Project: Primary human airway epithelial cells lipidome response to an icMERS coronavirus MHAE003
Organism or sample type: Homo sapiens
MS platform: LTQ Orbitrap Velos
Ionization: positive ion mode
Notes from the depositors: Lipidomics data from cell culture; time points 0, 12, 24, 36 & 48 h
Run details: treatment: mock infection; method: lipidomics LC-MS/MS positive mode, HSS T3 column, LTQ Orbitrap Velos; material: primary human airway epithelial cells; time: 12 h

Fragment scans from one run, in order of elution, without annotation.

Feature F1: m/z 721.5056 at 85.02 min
{"peak_list": [
  {"MZ": 184.1620, "I": 77},
  {"MZ": 464.4034, "I": 13},
  {"MZ": 469.5075, "I": 13},
  {"MZ": 580.7015, "I": 18},
  {"MZ": 595.6052, "I": 45},
  {"MZ": 597.7598, "I": 31},
  {"MZ": 604.8354, "I": 18},
  {"MZ": 636.3236, "I": 26},
  {"MZ": 637.2428, "I": 13},
  {"MZ": 639.7099, "I": 12},
  {"MZ": 655.7722, "I": 12},
  {"MZ": 661.6512, "I": 30},
  {"MZ": 662.5125, "I": 15},
  {"MZ": 663.6443, "I": 32},
  {"MZ": 677.0626, "I": 21},
  {"MZ": 702.9821, "I": 49},
  {"MZ": 703.8512, "I": 100},
  {"MZ": 704.9333, "I": 50}
]}

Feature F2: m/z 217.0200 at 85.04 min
{"peak_list": [
  {"MZ": 119.1481, "I": 6},
  {"MZ": 121.1585, "I": 3},
  {"MZ": 133.0188, "I": 4},
  {"MZ": 155.0524, "I": 9},
  {"MZ": 157.1833, "I": 100},
  {"MZ": 161.1976, "I": 9},
  {"MZ": 171.2212, "I": 5},
  {"MZ": 175.8842, "I": 30}
]}

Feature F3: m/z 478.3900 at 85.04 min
{"peak_list": [
  {"MZ": 102.1275, "I": 9},
  {"MZ": 263.8994, "I": 4},
  {"MZ": 304.9033, "I": 13},
  {"MZ": 322.9139, "I": 29},
  {"MZ": 360.8376, "I": 28},
  {"MZ": 418.8554, "I": 14},
  {"MZ": 419.8515, "I": 100}
]}

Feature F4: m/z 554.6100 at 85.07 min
{"peak_list": [
  {"MZ": 296.3302, "I": 24},
  {"MZ": 297.3337, "I": 33},
  {"MZ": 298.3367, "I": 4},
  {"MZ": 300.3242, "I": 2},
  {"MZ": 301.3282, "I": 4},
  {"MZ": 535.5989, "I": 16},
  {"MZ": 536.6027, "I": 5},
  {"MZ": 554.6130, "I": 100}
]}

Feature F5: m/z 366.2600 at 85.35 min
{"peak_list": [
  {"MZ": 121.0989, "I": 8},
  {"MZ": 137.1322, "I": 8},
  {"MZ": 204.8151, "I": 7},
  {"MZ": 221.2599, "I": 11},
  {"MZ": 237.0283, "I": 10},
  {"MZ": 239.1524, "I": 17},
  {"MZ": 279.2215, "I": 14},
  {"MZ": 281.2919, "I": 21},
  {"MZ": 282.1465, "I": 29},
  {"MZ": 285.3352, "I": 9},
  {"MZ": 305.1658, "I": 11},
  {"MZ": 307.2672, "I": 59},
  {"MZ": 308.2956, "I": 80},
  {"MZ": 309.3294, "I": 37},
  {"MZ": 323.2740, "I": 12},
  {"MZ": 324.3600, "I": 29},
  {"MZ": 349.4237, "I": 100},
  {"MZ": 350.2168, "I": 20}
]}

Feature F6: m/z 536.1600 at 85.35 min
{"peak_list": [
  {"MZ": 149.0445, "I": 39},
  {"MZ": 167.0550, "I": 13},
  {"MZ": 221.0838, "I": 9},
  {"MZ": 223.0629, "I": 9},
  {"MZ": 281.0504, "I": 55},
  {"MZ": 299.0609, "I": 100},
  {"MZ": 320.9188, "I": 15},
  {"MZ": 322.9141, "I": 8},
  {"MZ": 344.9757, "I": 14},
  {"MZ": 358.8438, "I": 8},
  {"MZ": 359.0280, "I": 15},
  {"MZ": 415.0354, "I": 56},
  {"MZ": 417.8558, "I": 46},
  {"MZ": 434.8589, "I": 8},
  {"MZ": 451.8617, "I": 13},
  {"MZ": 476.7570, "I": 8},
  {"MZ": 476.8691, "I": 93},
  {"MZ": 503.1061, "I": 8}
]}

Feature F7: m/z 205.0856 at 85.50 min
{"peak_list": [
  {"MZ": 95.1287, "I": 4},
  {"MZ": 135.1202, "I": 3},
  {"MZ": 146.9682, "I": 7},
  {"MZ": 149.0957, "I": 62},
  {"MZ": 163.0917, "I": 100},
  {"MZ": 164.0557, "I": 5},
  {"MZ": 170.1662, "I": 8},
  {"MZ": 188.1488, "I": 7}
]}

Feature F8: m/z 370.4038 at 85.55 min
{"peak_list": [
  {"MZ": 267.2890, "I": 3},
  {"MZ": 285.2698, "I": 7},
  {"MZ": 292.3029, "I": 3},
  {"MZ": 295.1717, "I": 5},
  {"MZ": 310.2369, "I": 10},
  {"MZ": 312.3184, "I": 11},
  {"MZ": 328.3564, "I": 3},
  {"MZ": 329.2303, "I": 13},
  {"MZ": 334.3531, "I": 5},
  {"MZ": 352.4373, "I": 100},
  {"MZ": 353.3509, "I": 26}
]}

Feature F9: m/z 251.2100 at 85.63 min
{"peak_list": [
  {"MZ": 99.1095, "I": 23},
  {"MZ": 108.1471, "I": 40},
  {"MZ": 117.0807, "I": 75},
  {"MZ": 125.0387, "I": 21},
  {"MZ": 137.0883, "I": 79},
  {"MZ": 151.1948, "I": 54},
  {"MZ": 165.0886, "I": 32},
  {"MZ": 166.1933, "I": 36},
  {"MZ": 167.1364, "I": 31},
  {"MZ": 168.1164, "I": 45},
  {"MZ": 197.2369, "I": 25},
  {"MZ": 208.1931, "I": 38},
  {"MZ": 210.2328, "I": 43},
  {"MZ": 223.2645, "I": 100}
]}

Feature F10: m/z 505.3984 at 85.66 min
{"peak_list": [
  {"MZ": 281.2925, "I": 22},
  {"MZ": 283.2144, "I": 27},
  {"MZ": 343.2954, "I": 29},
  {"MZ": 362.1175, "I": 17},
  {"MZ": 381.4720, "I": 18},
  {"MZ": 388.1393, "I": 18},
  {"MZ": 405.4613, "I": 17},
  {"MZ": 417.1315, "I": 20},
  {"MZ": 420.0899, "I": 41},
  {"MZ": 421.2199, "I": 25},
  {"MZ": 445.4809, "I": 100},
  {"MZ": 446.4491, "I": 20},
  {"MZ": 447.4589, "I": 54},
  {"MZ": 449.5436, "I": 28},
  {"MZ": 461.4965, "I": 38},
  {"MZ": 463.3418, "I": 49},
  {"MZ": 488.5251, "I": 88},
  {"MZ": 497.0216, "I": 97}
]}

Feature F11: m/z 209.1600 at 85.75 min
{"peak_list": [
  {"MZ": 149.1138, "I": 72},
  {"MZ": 152.1948, "I": 20},
  {"MZ": 167.1265, "I": 27},
  {"MZ": 168.0682, "I": 4},
  {"MZ": 173.2034, "I": 3},
  {"MZ": 191.1687, "I": 100},
  {"MZ": 192.1949, "I": 10}
]}

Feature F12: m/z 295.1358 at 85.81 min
{"peak_list": [
  {"MZ": 155.1994, "I": 3},
  {"MZ": 179.2010, "I": 4},
  {"MZ": 181.2103, "I": 22},
  {"MZ": 183.2176, "I": 5},
  {"MZ": 207.1018, "I": 4},
  {"MZ": 210.9951, "I": 3},
  {"MZ": 225.2116, "I": 5},
  {"MZ": 238.2567, "I": 100},
  {"MZ": 239.1443, "I": 7}
]}

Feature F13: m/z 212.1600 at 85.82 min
{"peak_list": [
  {"MZ": 124.1526, "I": 5},
  {"MZ": 139.0266, "I": 30},
  {"MZ": 141.1723, "I": 9},
  {"MZ": 142.1461, "I": 5},
  {"MZ": 154.1668, "I": 100},
  {"MZ": 155.9904, "I": 3},
  {"MZ": 169.1616, "I": 9},
  {"MZ": 170.8365, "I": 8},
  {"MZ": 194.2392, "I": 66}
]}

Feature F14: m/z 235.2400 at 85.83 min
{"peak_list": [
  {"MZ": 118.1490, "I": 100},
  {"MZ": 132.1719, "I": 7},
  {"MZ": 136.1457, "I": 5},
  {"MZ": 175.1668, "I": 9},
  {"MZ": 178.1855, "I": 29},
  {"MZ": 179.1410, "I": 3},
  {"MZ": 192.2277, "I": 3},
  {"MZ": 193.1136, "I": 19},
  {"MZ": 217.1939, "I": 15},
  {"MZ": 218.2543, "I": 5}
]}

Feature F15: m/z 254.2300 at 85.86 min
{"peak_list": [
  {"MZ": 123.1452, "I": 6},
  {"MZ": 133.1728, "I": 4},
  {"MZ": 141.1581, "I": 16},
  {"MZ": 152.0846, "I": 87},
  {"MZ": 153.2014, "I": 36},
  {"MZ": 164.1809, "I": 6},
  {"MZ": 169.1761, "I": 16},
  {"MZ": 178.2007, "I": 88},
  {"MZ": 179.1653, "I": 100},
  {"MZ": 198.1690, "I": 16},
  {"MZ": 209.2123, "I": 12},
  {"MZ": 212.2665, "I": 72},
  {"MZ": 234.2314, "I": 8},
  {"MZ": 238.2568, "I": 12},
  {"MZ": 254.2290, "I": 10}
]}

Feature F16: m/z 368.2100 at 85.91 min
{"peak_list": [
  {"MZ": 213.1493, "I": 10},
  {"MZ": 223.2056, "I": 13},
  {"MZ": 247.2604, "I": 15},
  {"MZ": 258.2275, "I": 9},
  {"MZ": 281.1872, "I": 15},
  {"MZ": 283.2898, "I": 20},
  {"MZ": 284.2195, "I": 14},
  {"MZ": 298.7269, "I": 12},
  {"MZ": 305.0448, "I": 12},
  {"MZ": 306.0989, "I": 23},
  {"MZ": 308.3109, "I": 69},
  {"MZ": 309.3771, "I": 35},
  {"MZ": 310.3102, "I": 74},
  {"MZ": 311.3258, "I": 35},
  {"MZ": 326.2943, "I": 27},
  {"MZ": 340.3515, "I": 100},
  {"MZ": 351.3890, "I": 78},
  {"MZ": 352.8515, "I": 11}
]}

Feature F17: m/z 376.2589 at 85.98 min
{"peak_list": [
  {"MZ": 208.8823, "I": 7},
  {"MZ": 215.2298, "I": 7},
  {"MZ": 259.1766, "I": 28},
  {"MZ": 273.2759, "I": 8},
  {"MZ": 291.2353, "I": 21},
  {"MZ": 292.2729, "I": 9},
  {"MZ": 293.2445, "I": 25},
  {"MZ": 302.2824, "I": 14},
  {"MZ": 313.0841, "I": 6},
  {"MZ": 314.3496, "I": 6},
  {"MZ": 316.2823, "I": 26},
  {"MZ": 318.1542, "I": 100},
  {"MZ": 319.3103, "I": 21},
  {"MZ": 328.3342, "I": 17},
  {"MZ": 340.3928, "I": 14},
  {"MZ": 354.3006, "I": 7},
  {"MZ": 358.4056, "I": 94},
  {"MZ": 359.2888, "I": 42}
]}

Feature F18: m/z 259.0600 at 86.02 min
{"peak_list": [
  {"MZ": 103.9490, "I": 8},
  {"MZ": 111.1206, "I": 5},
  {"MZ": 129.1191, "I": 6},
  {"MZ": 138.0855, "I": 5},
  {"MZ": 142.1732, "I": 6},
  {"MZ": 156.1330, "I": 5},
  {"MZ": 159.1605, "I": 7},
  {"MZ": 162.1910, "I": 81},
  {"MZ": 162.9451, "I": 5},
  {"MZ": 177.0533, "I": 8},
  {"MZ": 185.1593, "I": 84},
  {"MZ": 187.0470, "I": 7},
  {"MZ": 202.1273, "I": 52},
  {"MZ": 204.2250, "I": 8},
  {"MZ": 215.1852, "I": 11},
  {"MZ": 224.2255, "I": 7},
  {"MZ": 229.2293, "I": 49},
  {"MZ": 241.3011, "I": 100}
]}

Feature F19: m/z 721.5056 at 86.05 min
{"peak_list": [
  {"MZ": 184.1352, "I": 93},
  {"MZ": 185.0336, "I": 16},
  {"MZ": 575.4288, "I": 18},
  {"MZ": 578.7667, "I": 18},
  {"MZ": 595.6147, "I": 26},
  {"MZ": 597.7370, "I": 22},
  {"MZ": 606.8205, "I": 16},
  {"MZ": 636.1995, "I": 34},
  {"MZ": 647.8425, "I": 15},
  {"MZ": 661.4399, "I": 54},
  {"MZ": 662.3882, "I": 26},
  {"MZ": 663.6785, "I": 31},
  {"MZ": 677.6605, "I": 23},
  {"MZ": 679.7227, "I": 18},
  {"MZ": 686.8506, "I": 16},
  {"MZ": 703.0934, "I": 99},
  {"MZ": 704.0024, "I": 100},
  {"MZ": 704.8246, "I": 40}
]}

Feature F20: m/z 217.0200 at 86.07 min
{"peak_list": [
  {"MZ": 95.1057, "I": 6},
  {"MZ": 110.9516, "I": 5},
  {"MZ": 125.1469, "I": 8},
  {"MZ": 147.1243, "I": 7},
  {"MZ": 156.0980, "I": 36},
  {"MZ": 160.2076, "I": 16},
  {"MZ": 172.1146, "I": 7},
  {"MZ": 173.1985, "I": 100},
  {"MZ": 176.1655, "I": 24},
  {"MZ": 176.9077, "I": 5},
  {"MZ": 183.2194, "I": 4}
]}

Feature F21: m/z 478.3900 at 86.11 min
{"peak_list": [
  {"MZ": 102.1276, "I": 7},
  {"MZ": 103.1307, "I": 3},
  {"MZ": 167.9928, "I": 3},
  {"MZ": 304.9033, "I": 15},
  {"MZ": 322.9138, "I": 28},
  {"MZ": 360.8377, "I": 28},
  {"MZ": 418.8549, "I": 18},
  {"MZ": 419.8515, "I": 100},
  {"MZ": 437.8610, "I": 4}
]}

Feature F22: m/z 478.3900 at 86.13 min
{"peak_list": [
  {"MZ": 357.3262, "I": 10},
  {"MZ": 361.0631, "I": 21},
  {"MZ": 363.4424, "I": 7},
  {"MZ": 378.3775, "I": 8},
  {"MZ": 393.1243, "I": 30},
  {"MZ": 394.0403, "I": 18},
  {"MZ": 415.4315, "I": 13},
  {"MZ": 417.9297, "I": 21},
  {"MZ": 419.2673, "I": 31},
  {"MZ": 420.3004, "I": 34},
  {"MZ": 422.4430, "I": 9},
  {"MZ": 434.3433, "I": 8},
  {"MZ": 436.4615, "I": 18},
  {"MZ": 442.4635, "I": 15},
  {"MZ": 443.4166, "I": 14},
  {"MZ": 460.5033, "I": 100},
  {"MZ": 461.4388, "I": 75},
  {"MZ": 462.3736, "I": 16}
]}

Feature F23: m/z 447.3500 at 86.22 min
{"peak_list": [
  {"MZ": 141.1105, "I": 57},
  {"MZ": 149.0823, "I": 6},
  {"MZ": 235.2960, "I": 7},
  {"MZ": 289.1915, "I": 100},
  {"MZ": 307.2701, "I": 26},
  {"MZ": 362.0671, "I": 5},
  {"MZ": 363.3435, "I": 3},
  {"MZ": 387.4266, "I": 7},
  {"MZ": 389.3757, "I": 7},
  {"MZ": 411.4521, "I": 3},
  {"MZ": 429.4262, "I": 28},
  {"MZ": 430.3881, "I": 7},
  {"MZ": 431.2292, "I": 36}
]}

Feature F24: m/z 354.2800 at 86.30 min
{"peak_list": [
  {"MZ": 103.0966, "I": 100},
  {"MZ": 118.1566, "I": 39},
  {"MZ": 175.1372, "I": 68},
  {"MZ": 337.3571, "I": 35}
]}

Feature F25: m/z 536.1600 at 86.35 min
{"peak_list": [
  {"MZ": 149.0445, "I": 38},
  {"MZ": 167.0550, "I": 14},
  {"MZ": 221.0838, "I": 9},
  {"MZ": 223.0629, "I": 10},
  {"MZ": 281.0505, "I": 53},
  {"MZ": 299.0610, "I": 100},
  {"MZ": 302.9084, "I": 6},
  {"MZ": 320.9185, "I": 10},
  {"MZ": 341.0170, "I": 6},
  {"MZ": 344.9755, "I": 12},
  {"MZ": 359.0275, "I": 15},
  {"MZ": 415.0355, "I": 54},
  {"MZ": 417.8561, "I": 29},
  {"MZ": 434.8591, "I": 6},
  {"MZ": 451.8609, "I": 9},
  {"MZ": 476.7567, "I": 7},
  {"MZ": 476.8691, "I": 79},
  {"MZ": 503.1064, "I": 11}
]}

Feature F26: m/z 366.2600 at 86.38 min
{"peak_list": [
  {"MZ": 106.9990, "I": 18},
  {"MZ": 109.8539, "I": 18},
  {"MZ": 123.1154, "I": 26},
  {"MZ": 139.1109, "I": 18},
  {"MZ": 154.1195, "I": 100},
  {"MZ": 166.9386, "I": 19},
  {"MZ": 248.2244, "I": 18},
  {"MZ": 249.2260, "I": 17},
  {"MZ": 265.9911, "I": 16},
  {"MZ": 268.2998, "I": 42},
  {"MZ": 281.2732, "I": 18},
  {"MZ": 284.2949, "I": 22},
  {"MZ": 331.8513, "I": 17},
  {"MZ": 348.3170, "I": 28}
]}

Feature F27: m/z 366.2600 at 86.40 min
{"peak_list": [
  {"MZ": 154.1939, "I": 36},
  {"MZ": 155.0797, "I": 5},
  {"MZ": 156.1930, "I": 6},
  {"MZ": 181.0898, "I": 6},
  {"MZ": 221.1993, "I": 10},
  {"MZ": 240.2658, "I": 5},
  {"MZ": 265.9265, "I": 7},
  {"MZ": 282.2894, "I": 8},
  {"MZ": 306.3748, "I": 19},
  {"MZ": 307.3115, "I": 15},
  {"MZ": 308.2827, "I": 9},
  {"MZ": 309.3522, "I": 9},
  {"MZ": 321.3223, "I": 5},
  {"MZ": 325.2263, "I": 4},
  {"MZ": 348.3422, "I": 100},
  {"MZ": 349.4167, "I": 46},
  {"MZ": 355.3507, "I": 4},
  {"MZ": 357.7407, "I": 5}
]}

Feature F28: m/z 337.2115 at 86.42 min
{"peak_list": [
  {"MZ": 125.1688, "I": 4},
  {"MZ": 197.1241, "I": 5},
  {"MZ": 206.2238, "I": 4},
  {"MZ": 222.2584, "I": 4},
  {"MZ": 235.2647, "I": 8},
  {"MZ": 237.2479, "I": 6},
  {"MZ": 237.8574, "I": 7},
  {"MZ": 252.1962, "I": 3},
  {"MZ": 253.2218, "I": 4},
  {"MZ": 265.3292, "I": 5},
  {"MZ": 266.2866, "I": 4},
  {"MZ": 277.3214, "I": 22},
  {"MZ": 279.3495, "I": 13},
  {"MZ": 291.3195, "I": 5},
  {"MZ": 294.2711, "I": 6},
  {"MZ": 319.3797, "I": 100},
  {"MZ": 320.3478, "I": 14},
  {"MZ": 321.2701, "I": 4}
]}

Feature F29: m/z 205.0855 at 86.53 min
{"peak_list": [
  {"MZ": 130.1437, "I": 3},
  {"MZ": 146.9190, "I": 4},
  {"MZ": 147.9666, "I": 4},
  {"MZ": 149.1147, "I": 74},
  {"MZ": 157.8732, "I": 4},
  {"MZ": 163.1401, "I": 100},
  {"MZ": 164.1638, "I": 28},
  {"MZ": 177.2224, "I": 8},
  {"MZ": 180.9565, "I": 4}
]}

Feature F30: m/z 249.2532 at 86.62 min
{"peak_list": [
  {"MZ": 132.1394, "I": 100},
  {"MZ": 231.2786, "I": 4}
]}
